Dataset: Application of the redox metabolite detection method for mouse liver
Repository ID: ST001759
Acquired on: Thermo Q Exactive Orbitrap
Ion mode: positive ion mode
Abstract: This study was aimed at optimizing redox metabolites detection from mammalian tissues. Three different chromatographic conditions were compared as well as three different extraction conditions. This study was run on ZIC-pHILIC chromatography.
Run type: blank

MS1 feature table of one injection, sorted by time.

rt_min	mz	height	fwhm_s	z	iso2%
14.31	184.920	2.0e4	9	-	-
14.31	194.147	1.8e4	32	-	-
14.31	121.958	1.7e4	20	-	-
14.34	403.305	2.8e4	80	-	-
14.34	238.165	2.5e4	36	-	-
14.34	171.993	2.4e4	80	-	-
14.34	206.139	2.3e4	50	-	-
14.34	333.334	2.3e4	34	-	-
14.34	137.096	2.3e4	24	-	-
14.34	343.895	2.0e4	46	-	-
14.34	83.086	2.0e4	15	-	-
14.34	261.946	1.9e4	18	-	-
14.34	152.107	1.9e4	29	-	-
14.36	241.216	2.2e4	23	-	-
14.36	280.983	2.1e4	33	-	-
14.36	206.089	1.7e4	11	-	-
14.39	204.088	2.7e4	38	-	-
14.39	125.038	2.1e4	50	-	-
14.39	168.102	1.8e4	14	-	-
14.39	187.097	1.7e4	15	-	-
14.41	174.113	2.8e4	272	-	-
14.41	305.251	2.2e4	29	-	-
14.41	306.263	2.1e4	41	-	-
14.41	145.170	1.9e4	24	-	-
14.44	184.133	2.3e4	38	-	-
14.44	227.164	2.1e4	43	-	-
14.44	424.363	2.0e4	29	-	-
14.44	150.128	2.0e4	24	-	-
14.44	362.211	1.7e4	18	-	-
14.46	444.332	2.9e4	113	-	-
14.46	148.025	2.6e4	136	-	-
14.46	305.268	1.6e4	17	-	-
14.46	294.206	1.6e4	21	-	-
14.49	193.159	2.7e4	42	-	-
14.49	177.976	2.3e4	24	-	-
14.49	181.159	1.9e4	23	-	-
14.49	201.112	1.9e4	20	-	-
14.49	221.017	1.7e4	8	-	-
14.49	336.310	1.6e4	18	-	-
14.49	203.223	1.6e4	12	-	-
14.52	157.029	2.7e4	55	-	-
14.52	314.146	2.7e4	48	-	-
14.52	438.379	2.3e4	29	-	-
14.52	448.290	2.1e4	63	-	-
14.52	89.071	1.8e4	12	-	-
14.52	211.133	1.6e4	36	-	-
14.52	262.165	1.3e4	6	-	-
14.54	175.112	2.2e4	23	-	-
14.54	203.128	2.0e4	15	-	-
14.54	255.232	1.8e4	23	-	-
14.54	117.139	1.7e4	18	-	-
14.54	468.389	1.5e4	8	-	-
14.57	205.144	1.8e4	20	-	-
14.57	198.128	1.6e4	20	-	-
14.59	125.060	2.6e4	27	-	-
14.59	277.180	2.0e4	11	-	-
14.59	394.352	1.8e4	15	-	-
14.62	476.198	2.5e4	59	-	-
14.62	180.102	2.3e4	61	-	-
14.62	182.009	2.0e4	51	-	-
14.62	260.149	1.7e4	23	-	-
14.64	254.994	2.4e4	12	-	-
14.64	259.190	2.2e4	26	-	-
14.64	166.086	2.1e4	18	-	-
14.64	570.458	1.8e4	14	-	-
14.64	257.933	1.7e4	12	-	-
14.67	267.172	1.9e4	38	-	-
14.67	196.105	1.8e4	12	-	-
14.67	182.024	1.7e4	9	-	-
14.67	201.123	1.6e4	14	-	-
14.67	221.117	1.6e4	14	-	-
14.69	157.086	2.9e4	71	-	-
14.69	213.149	2.9e4	41	-	-
14.69	208.154	2.2e4	17	-	-
14.69	151.075	2.1e4	42	-	-
14.69	256.175	1.9e4	33	-	-
14.69	262.165	1.7e4	9	-	-
14.69	204.123	1.7e4	42	-	-
14.69	291.253	1.6e4	18	-	-
14.69	277.924	1.6e4	11	-	-
14.69	124.041	1.5e4	27	-	-
14.69	248.185	1.3e4	14	-	-
14.72	457.158	2.8e4	193	-	-
14.74	117.960	2.6e4	117	-	-
14.74	183.138	2.5e4	103	-	-
14.74	400.350	1.6e4	9	-	-
14.77	280.175	2.4e4	17	-	-
14.77	572.488	2.2e4	41	-	-
14.77	279.180	2.0e4	63	-	-
14.77	165.112	1.9e4	15	-	-
14.77	207.174	1.6e4	15	-	-
14.77	149.020	1.5e4	17	-	-
14.79	326.146	3.0e4	342	-	-
14.79	409.183	2.3e4	18	-	-
14.79	290.269	1.9e4	14	-	-
14.79	174.001	1.8e4	33	-	-
14.79	91.054	1.7e4	44	-	-
14.79	255.232	1.7e4	12	-	-
14.82	140.107	2.7e4	50	-	-
14.82	233.968	2.3e4	72	-	-
14.82	425.287	2.3e4	17	-	-
14.82	162.100	2.0e4	23	-	-
14.82	130.065	2.0e4	24	-	-
14.82	233.211	2.0e4	18	-	-
14.82	253.216	1.7e4	15	-	-
14.84	199.133	2.8e4	29	-	-
14.84	437.345	2.0e4	15	-	-
14.84	194.154	1.8e4	35	-	-
14.84	293.196	1.8e4	9	-	-
14.84	230.140	1.8e4	14	-	-
14.84	118.050	1.6e4	15	-	-
14.87	215.164	2.9e4	74	-	-
14.87	155.047	2.5e4	94	-	-
14.87	222.112	2.2e4	48	-	-
14.87	179.092	2.0e4	21	-	-
14.87	277.180	1.9e4	35	-	-
14.87	198.017	1.8e4	21	-	-
14.89	526.431	2.8e4	38	-	-
14.89	166.086	2.0e4	20	-	-
14.89	288.253	1.6e4	18	-	-
14.92	415.211	2.3e4	54	-	-
14.92	212.165	2.2e4	65	-	-
14.92	186.113	2.1e4	44	-	-
14.92	137.025	2.1e4	15	-	-
14.92	144.081	1.8e4	11	-	-
14.92	175.097	1.7e4	12	-	-
14.94	187.097	2.6e4	60	-	-
14.94	438.841	2.1e4	14	-	-
14.94	309.227	2.0e4	18	-	-
14.94	164.128	1.7e4	12	-	-
14.94	203.223	1.7e4	29	-	-
14.97	539.163	2.0e4	47	-	-
14.97	324.859	1.9e4	33	-	-
14.99	198.113	2.9e4	90	-	-
14.99	153.132	2.0e4	83	-	-
14.99	177.976	1.8e4	17	-	-
15.02	202.144	2.8e4	97	-	-
15.02	204.088	2.6e4	75	-	-
15.02	305.251	2.2e4	47	-	-
15.02	625.236	1.7e4	11	-	-
15.02	243.122	1.3e4	6	-	-
15.04	343.895	2.5e4	54	-	-
15.04	425.287	2.4e4	21	-	-
15.04	125.060	2.2e4	39	-	-
15.04	256.175	2.1e4	21	-	-
15.04	408.272	2.0e4	12	-	-
15.04	257.968	1.8e4	15	-	-
15.04	259.190	1.8e4	17	-	-
15.07	165.091	2.6e4	74	-	-
15.07	266.915	2.4e4	78	-	-
15.07	200.128	2.0e4	42	-	-
15.07	172.141	1.9e4	11	-	-
15.07	126.055	1.6e4	11	-	-
15.07	552.216	1.5e4	12	-	-
15.09	178.903	2.2e4	53	-	-
15.09	130.958	1.8e4	8	-	-
15.09	832.239	1.8e4	14	-	-
15.09	124.041	1.8e4	20	-	-
15.12	197.117	2.9e4	113	-	-
15.12	130.050	2.3e4	116	-	-
15.12	394.352	1.8e4	12	-	-
15.14	229.143	2.0e4	32	-	-
15.14	155.070	2.0e4	56	-	-
15.14	225.149	1.7e4	15	-	-
15.17	163.112	2.4e4	105	-	-
15.17	227.164	2.1e4	44	-	-
15.19	140.071	2.1e4	23	-	-
15.19	166.061	1.9e4	11	-	-
15.22	545.460	2.1e4	18	-	-
15.24	358.880	2.5e4	12	-	-
15.24	317.149	1.8e4	8	-	-
15.24	206.089	1.8e4	12	-	-
15.24	305.268	1.6e4	39	-	-
15.29	302.869	2.9e4	103	-	-
15.29	144.175	2.7e4	129	-	-
15.29	402.882	2.6e4	18	-	-
15.29	118.065	2.4e4	121	-	-
15.29	300.201	2.2e4	71	-	-
15.32	535.265	2.4e4	138	-	-
15.32	179.092	2.0e4	23	-	-
15.32	327.253	1.5e4	27	-	-
15.32	430.824	1.5e4	12	-	-
15.34	150.128	2.5e4	106	-	-
15.34	238.165	2.3e4	140	-	-
15.34	118.050	1.6e4	15	-	-
15.37	164.107	2.7e4	124	-	-
15.37	184.133	2.4e4	15	-	-
15.37	157.086	2.0e4	11	-	-
15.37	259.190	1.9e4	26	-	-
15.37	175.112	1.6e4	21	-	-
15.39	166.098	2.0e4	24	-	-
15.39	154.123	1.9e4	51	-	-
15.39	526.431	1.9e4	24	-	-
15.39	140.002	1.9e4	8	-	-
15.39	137.025	1.8e4	20	-	-
15.39	288.253	1.8e4	32	-	-
15.39	499.205	1.8e4	18	-	-
15.39	206.139	1.7e4	12	-	-
15.42	112.967	2.6e4	93	-	-
15.45	240.142	2.5e4	110	-	-
15.45	390.831	1.9e4	38	-	-
15.45	492.404	1.9e4	14	-	-
15.45	170.154	1.8e4	54	-	-
15.45	130.123	1.7e4	21	-	-
15.47	238.180	2.8e4	194	-	-
15.47	145.170	2.5e4	44	-	-
15.47	476.198	2.2e4	42	-	-
15.47	230.140	2.0e4	29	-	-
15.47	162.984	2.0e4	20	-	-
15.47	294.206	1.8e4	21	-	-
15.47	262.165	1.8e4	20	-	-
15.47	358.880	1.8e4	11	-	-
15.47	117.139	1.8e4	12	-	-
15.50	167.045	2.6e4	130	-	-
15.50	186.113	2.5e4	57	-	-
15.50	342.170	2.4e4	116	-	-
15.50	237.185	2.2e4	30	-	-
15.50	167.143	1.9e4	53	-	-
15.50	266.160	1.8e4	12	-	-
15.50	203.128	1.6e4	18	-	-
15.52	482.405	2.7e4	167	-	-
15.52	233.211	2.4e4	54	-	-
15.52	409.183	2.0e4	15	-	-
15.52	149.096	1.8e4	38	-	-
15.52	306.300	1.7e4	12	-	-
15.52	309.227	1.6e4	18	-	-
15.52	449.367	1.6e4	12	-	-
15.52	331.012	1.5e4	15	-	-
15.55	279.180	2.4e4	78	-	-
15.55	151.075	2.3e4	26	-	-
15.55	358.980	2.1e4	15	-	-
15.55	256.175	2.1e4	53	-	-
15.55	111.055	2.1e4	54	-	-
15.55	141.127	1.8e4	21	-	-
15.57	165.112	2.2e4	36	-	-
15.57	234.134	2.2e4	112	-	-
15.57	164.930	1.8e4	45	-	-
15.60	284.867	3.0e4	178	-	-
15.60	220.133	2.9e4	333	-	-
15.60	340.916	2.5e4	36	-	-
15.60	212.149	2.4e4	14	-	-
15.60	146.081	2.1e4	35	-	-
15.60	350.326	2.0e4	26	-	-
15.60	586.785	1.8e4	11	-	-
15.60	360.362	1.8e4	27	-	-
15.62	129.091	2.2e4	14	-	-
15.62	350.896	1.9e4	15	-	-
15.62	308.279	1.7e4	21	-	-
15.62	184.133	1.7e4	18	-	-
15.65	624.235	3.0e4	161	-	-
15.65	539.163	2.3e4	51	-	-
15.65	234.149	2.1e4	14	-	-
15.65	112.076	1.8e4	26	-	-
15.67	268.190	2.3e4	53	-	-
15.67	176.989	2.2e4	41	-	-
15.67	396.848	1.8e4	12	-	-
15.67	170.154	1.6e4	9	-	-
15.70	252.159	3.0e4	239	-	-
15.70	251.047	2.5e4	158	-	-
15.70	418.893	2.3e4	20	-	-
15.72	124.076	2.5e4	128	-	-
15.72	300.201	2.3e4	23	-	-
15.72	448.290	2.1e4	20	-	-
15.72	492.404	2.1e4	9	-	-
15.72	102.013	1.9e4	9	-	-
15.72	275.164	1.5e4	18	-	-
15.72	211.952	1.5e4	11	-	-
15.75	227.128	2.2e4	27	-	-
15.75	203.223	2.1e4	30	-	-
15.75	227.164	1.9e4	9	-	-
15.75	362.211	1.8e4	12	-	-
15.75	400.350	1.4e4	12	-	-
15.77	121.101	2.8e4	178	-	-
15.77	526.432	2.8e4	6	-	-
15.77	224.186	2.6e4	124	-	-
15.77	157.086	2.4e4	24	-	-
15.77	398.872	2.3e4	36	-	-
15.77	652.756	2.3e4	29	-	-
15.77	152.107	2.2e4	11	-	-
15.77	125.038	1.9e4	15	-	-
15.77	408.272	1.7e4	9	-	-
15.80	486.838	2.1e4	26	-	-
15.80	832.239	2.0e4	17	-	-
15.80	270.279	2.0e4	48	-	-
15.80	178.903	1.9e4	11	-	-
15.80	130.958	1.8e4	17	-	-
15.82	415.042	3.1e4	27	-	-
15.82	342.861	2.6e4	180	-	-
15.82	128.949	2.1e4	29	-	-
15.82	229.143	1.9e4	6	-	-
15.82	108.081	1.9e4	23	-	-
15.82	145.122	1.6e4	18	-	-
15.82	172.112	1.5e4	21	-	-
15.85	133.086	1.7e4	17	-	-
15.85	438.840	1.5e4	12	-	-
15.87	445.120	2.8e4	130	-	-
15.87	261.121	2.7e4	42	-	-
15.87	211.133	2.1e4	60	-	-
15.87	194.154	2.0e4	20	-	-
15.87	206.139	2.0e4	14	-	-
15.90	181.159	1.9e4	53	-	-
15.90	317.149	1.6e4	14	-	-
15.92	157.086	2.9e4	15	-	-
15.92	280.911	2.4e4	33	-	-
15.92	155.070	2.2e4	30	-	-
15.92	390.831	2.2e4	18	-	-
15.92	259.190	2.0e4	15	-	-
15.92	227.164	2.0e4	23	-	-
15.92	187.945	1.9e4	9	-	-
15.92	137.025	1.9e4	12	-	-
15.92	305.251	1.9e4	9	-	-
15.92	236.149	1.8e4	14	-	-
15.92	151.075	1.7e4	8	-	-
15.92	166.086	1.7e4	18	-	-
15.92	89.071	1.7e4	27	-	-
15.95	213.149	2.2e4	41	-	-
15.95	153.132	2.1e4	63	-	-
15.95	182.009	2.0e4	29	-	-
15.95	570.457	1.8e4	18	-	-
15.95	241.216	1.7e4	11	-	-
15.97	275.164	1.7e4	20	-	-
15.97	317.191	1.5e4	12	-	-
16.00	480.821	2.4e4	71	-	-
16.00	184.133	2.1e4	54	-	-
16.00	280.175	2.0e4	20	-	-
16.00	424.363	1.9e4	41	-	-
16.00	331.012	1.6e4	9	-	-
16.00	208.133	1.6e4	9	-	-
16.02	102.013	1.8e4	11	-	-
16.02	262.165	1.7e4	12	-	-
16.05	205.144	2.2e4	53	-	-
16.05	234.149	2.1e4	18	-	-
16.05	400.254	1.4e4	12	-	-
16.07	157.086	2.6e4	8	-	-
16.07	526.431	2.1e4	24	-	-
16.07	415.211	2.0e4	11	-	-
16.07	165.091	1.9e4	27	-	-
16.07	293.174	1.8e4	18	-	-
16.07	145.170	1.7e4	9	-	-
16.07	164.128	1.5e4	11	-	-
16.10	165.112	2.4e4	12	-	-
16.10	170.154	2.0e4	23	-	-
16.10	124.041	1.5e4	14	-	-
16.10	180.940	1.4e4	18	-	-
16.12	211.097	2.9e4	27	-	-
16.12	203.128	1.6e4	9	-	-
16.12	300.904	1.6e4	17	-	-
16.15	254.994	2.8e4	148	-	-
16.15	144.066	2.6e4	98	-	-
16.15	193.159	2.4e4	60	-	-
16.15	171.993	2.2e4	38	-	-
16.15	141.128	2.1e4	29	-	-
16.15	314.902	1.9e4	20	-	-
16.15	448.290	1.4e4	14	-	-
16.17	111.117	2.5e4	174	-	-
16.17	344.227	2.3e4	35	-	-
16.17	300.201	2.3e4	48	-	-
16.20	302.869	2.9e4	87	-	-
16.20	151.075	2.4e4	20	-	-
16.20	241.216	2.2e4	12	-	-
16.20	162.100	2.2e4	62	-	-
16.20	259.190	2.1e4	20	-	-
16.22	196.126	1.8e4	29	-	-
16.25	157.085	2.3e4	15	-	-
16.25	153.066	1.4e4	11	-	-
16.25	145.122	1.3e4	12	-	-
16.28	233.968	3.0e4	36	-	-
16.28	199.133	2.4e4	59	-	-
16.28	270.279	2.0e4	30	-	-
16.28	214.940	1.9e4	47	-	-
16.28	262.165	1.7e4	9	-	-
16.28	217.180	1.6e4	27	-	-
16.28	468.389	1.5e4	11	-	-
16.28	435.337	1.3e4	9	-	-
16.30	111.055	2.2e4	18	-	-
16.30	257.967	2.2e4	11	-	-
16.30	160.901	1.8e4	15	-	-
16.30	350.326	1.5e4	15	-	-
16.30	204.123	1.5e4	20	-	-
16.30	164.930	1.4e4	6	-	-
16.33	476.198	2.8e4	199	-	-
16.33	225.149	2.0e4	41	-	-
16.33	146.081	1.8e4	21	-	-
16.33	306.902	1.8e4	14	-	-
16.33	252.181	1.6e4	12	-	-
16.33	137.025	1.5e4	15	-	-
16.38	223.064	2.8e4	29	-	-
16.38	289.273	2.1e4	6	-	-
16.38	173.081	1.6e4	33	-	-
16.40	171.102	2.9e4	14	-	-
16.40	664.462	2.2e4	11	-	-
16.40	206.139	1.9e4	17	-	-
16.40	129.091	1.9e4	30	-	-
16.40	78.956	1.9e4	39	-	-
16.40	350.896	1.5e4	14	-	-
16.43	181.159	1.8e4	15	-	-
16.43	204.088	1.7e4	6	-	-
16.43	107.086	1.6e4	15	-	-
16.43	251.164	1.4e4	15	-	-
16.45	227.164	1.9e4	29	-	-
